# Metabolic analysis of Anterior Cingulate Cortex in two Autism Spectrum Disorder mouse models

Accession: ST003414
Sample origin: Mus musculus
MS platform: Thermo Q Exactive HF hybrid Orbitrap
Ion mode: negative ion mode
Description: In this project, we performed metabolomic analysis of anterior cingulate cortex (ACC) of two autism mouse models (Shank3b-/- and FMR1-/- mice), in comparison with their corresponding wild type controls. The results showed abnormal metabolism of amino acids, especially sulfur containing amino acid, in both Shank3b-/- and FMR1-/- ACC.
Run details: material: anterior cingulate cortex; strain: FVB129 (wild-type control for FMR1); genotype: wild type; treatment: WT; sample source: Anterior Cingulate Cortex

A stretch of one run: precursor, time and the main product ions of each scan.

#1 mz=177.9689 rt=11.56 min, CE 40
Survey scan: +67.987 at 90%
55.2968;6
59.0140;100
65.1522;5
73.2092;6
88.4618;7
115.1161;6
115.7772;6

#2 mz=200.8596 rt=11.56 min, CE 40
99.9261;100
100.9262;4
200.8597;67

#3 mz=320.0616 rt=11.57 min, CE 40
102.9375;61
172.9653;71
185.2295;61
247.9316;58
302.0499;100

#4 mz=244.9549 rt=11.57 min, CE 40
142.9253;100
143.9254;7
244.9554;49

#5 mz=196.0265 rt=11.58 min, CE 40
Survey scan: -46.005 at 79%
78.0586;29
132.0133;100
133.0094;68
176.0193;72
178.0172;43

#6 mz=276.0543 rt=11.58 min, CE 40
130.0176;78
131.0139;100
142.9260;21
144.0332;30
145.0299;45
232.0473;35
266.0473;16
276.0551;42

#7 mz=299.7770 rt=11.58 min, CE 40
137.1625;8
141.8497;8
199.8515;100
299.7774;55

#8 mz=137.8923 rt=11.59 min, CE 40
53.6591;11
74.3300;14
85.7613;12
99.2062;13
123.9567;12
137.8921;100

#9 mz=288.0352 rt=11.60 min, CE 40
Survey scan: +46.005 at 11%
59.0134;12
123.1151;13
142.9256;40
278.9228;13
288.0349;100

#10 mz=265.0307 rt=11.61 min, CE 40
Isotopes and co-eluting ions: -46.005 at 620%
79.1004;7
131.0141;18
133.0095;100
134.0080;6
142.9257;11
221.0241;18
247.0191;11
259.9346;6
265.0334;31

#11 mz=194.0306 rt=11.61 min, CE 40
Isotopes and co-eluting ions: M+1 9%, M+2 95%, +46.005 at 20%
59.0139;100
114.0701;60
130.0177;91
176.8953;87

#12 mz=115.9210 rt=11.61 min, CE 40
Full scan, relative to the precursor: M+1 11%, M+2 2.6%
99.9261;40
115.9210;100

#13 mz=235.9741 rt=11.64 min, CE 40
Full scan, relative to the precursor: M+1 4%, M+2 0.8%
59.0140;100
191.9846;8
235.9739;5

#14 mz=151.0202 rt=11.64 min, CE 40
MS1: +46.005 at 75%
103.0387;7
118.8997;13
131.0141;100
132.0137;25
136.0173;27

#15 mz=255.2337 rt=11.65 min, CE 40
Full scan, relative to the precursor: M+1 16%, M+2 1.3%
63.8078;1
255.2336;100

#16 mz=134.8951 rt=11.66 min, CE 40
99.9261;5
117.9188;1
134.8950;100

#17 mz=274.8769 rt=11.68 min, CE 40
114.1165;9
129.0211;19
130.0177;40
142.9253;100
144.0333;13
145.0302;14
220.2417;9
231.0516;18
242.8508;30
260.8610;37

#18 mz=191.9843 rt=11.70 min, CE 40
53.5808;5
59.0140;100
84.9753;4
113.1694;4

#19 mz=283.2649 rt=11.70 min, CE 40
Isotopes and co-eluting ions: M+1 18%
283.1681;1
283.2649;100
283.3028;1
283.3403;1

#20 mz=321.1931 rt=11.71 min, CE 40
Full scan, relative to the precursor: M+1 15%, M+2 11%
76.9702;35
94.9810;8
142.9254;17
159.8725;7
175.0211;7
194.8152;7
267.0674;8
303.0488;9
303.1829;47
321.1929;100

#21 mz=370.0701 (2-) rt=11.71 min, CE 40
58.5440;24
59.0140;55
121.0295;100
140.7726;29
147.6192;23
178.0277;62
193.9628;34
302.2854;35
326.0615;78
342.8961;26
370.0698;35

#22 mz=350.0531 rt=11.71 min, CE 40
66.2956;86
78.3356;73
141.9142;100
218.0304;96
239.3510;87
286.6976;98

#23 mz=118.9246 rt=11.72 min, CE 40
90.0134;1
99.9263;2
101.9244;5
101.9305;1
102.9298;1
118.9246;100

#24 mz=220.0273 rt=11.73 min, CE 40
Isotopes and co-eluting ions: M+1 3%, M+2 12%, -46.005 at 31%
87.0065;2
88.0061;5
89.0023;8
117.9291;4
118.9253;2
118.9338;2
143.9254;6
175.9516;2
202.0158;2
202.8526;2
220.0270;100

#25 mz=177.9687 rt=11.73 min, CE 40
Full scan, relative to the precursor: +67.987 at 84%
59.0140;100
88.8732;7
147.4170;6
156.0293;7

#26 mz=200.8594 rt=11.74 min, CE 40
99.9261;100
100.9260;4
200.8596;66

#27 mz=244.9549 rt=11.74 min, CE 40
142.9253;100
143.9250;8
244.9551;47

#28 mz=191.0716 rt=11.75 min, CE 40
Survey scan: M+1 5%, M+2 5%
59.0140;100
148.9393;27
159.0459;21

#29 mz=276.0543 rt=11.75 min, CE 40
64.0293;15
97.9777;13
130.0176;100
131.0137;99
142.9253;29
143.9254;29
144.0334;30
145.0298;46
219.8453;13
232.0476;32
233.0412;15
243.8528;18
258.0445;18
276.0549;55

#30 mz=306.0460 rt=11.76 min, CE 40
64.9417;12
68.9170;11
130.0178;17
131.0143;28
174.0243;91
175.0206;93
231.9527;13
244.0267;14
288.0354;100
302.2819;22
302.3201;13
306.0446;33

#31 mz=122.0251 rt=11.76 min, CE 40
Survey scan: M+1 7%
65.9922;14
66.0351;48
94.0300;100
110.1364;13
122.0252;90

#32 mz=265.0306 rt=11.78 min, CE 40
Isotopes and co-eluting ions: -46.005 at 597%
56.0853;5
94.8765;5
110.9189;5
131.0142;16
133.0096;100
142.9252;15
202.9720;5
221.0234;23
247.0207;10
265.0309;23

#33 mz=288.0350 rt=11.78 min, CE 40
56.2334;12
137.6543;17
142.9251;21
288.0344;100

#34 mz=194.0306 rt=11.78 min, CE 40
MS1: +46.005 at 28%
54.7030;53
59.0142;100
59.4022;45
62.7508;50
87.1871;47
93.9781;58
176.8967;81

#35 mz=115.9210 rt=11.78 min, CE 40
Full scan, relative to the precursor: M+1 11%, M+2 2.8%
99.9260;39
115.9210;100

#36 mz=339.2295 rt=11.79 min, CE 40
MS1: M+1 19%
52.3574;22
68.2607;19
85.8477;22
91.5328;20
228.3705;24
241.0448;23
281.1272;20
339.2285;100

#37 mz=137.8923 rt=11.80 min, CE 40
59.9551;9
120.8820;11
137.8919;100

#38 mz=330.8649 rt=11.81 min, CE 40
142.9253;100
287.0366;14
302.3717;13
330.8651;16

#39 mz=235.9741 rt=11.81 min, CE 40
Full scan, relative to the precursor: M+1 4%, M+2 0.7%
59.0140;100
191.9845;8
208.9512;3
235.9742;5

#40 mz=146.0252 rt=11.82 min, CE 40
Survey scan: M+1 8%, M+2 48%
78.8301;7
146.0251;100

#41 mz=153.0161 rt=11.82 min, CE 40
59.9730;6
60.0636;6
133.0096;100
153.0171;17

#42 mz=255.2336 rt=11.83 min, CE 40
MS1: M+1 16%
63.8078;1
255.2336;100

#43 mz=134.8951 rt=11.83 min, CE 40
99.9261;6
117.9191;1
134.8950;100

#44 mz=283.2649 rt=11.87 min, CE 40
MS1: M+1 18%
70.8154;1
283.2649;100

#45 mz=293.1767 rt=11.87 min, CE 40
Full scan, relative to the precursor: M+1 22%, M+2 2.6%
71.0140;6
177.0934;4
192.1157;5
205.1236;7
220.1472;45
221.1551;100
221.1802;3
236.1056;71
293.1771;10

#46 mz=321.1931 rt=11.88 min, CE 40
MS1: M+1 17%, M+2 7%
76.9703;41
94.9807;7
131.9718;5
142.9255;6
150.9885;6
277.9247;5
289.2292;6
302.2739;6
302.3087;6
303.1815;45
321.1927;100

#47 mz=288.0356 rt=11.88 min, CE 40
51.0247;14
59.9905;14
80.0925;16
82.9070;15
142.9256;21
288.0362;100

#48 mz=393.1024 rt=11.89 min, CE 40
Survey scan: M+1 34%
80.9654;14
92.9813;11
99.9261;100
116.9289;30
142.9255;14
171.9473;22
219.9087;12
393.1001;55

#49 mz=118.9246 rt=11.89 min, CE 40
99.9259;2
101.0966;1
101.1390;1
101.9243;4
101.9311;1
118.9246;100

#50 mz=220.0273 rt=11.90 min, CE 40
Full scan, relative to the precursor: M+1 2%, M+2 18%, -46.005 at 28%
88.0062;5
89.0025;7
117.9293;4
118.9255;2
123.9379;2
143.9251;5
148.0534;5
175.9519;2
176.0203;2
202.0181;2
202.8530;3
205.1241;19
220.0272;100

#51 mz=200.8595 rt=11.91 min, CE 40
99.9261;100
100.9261;4
200.8596;68
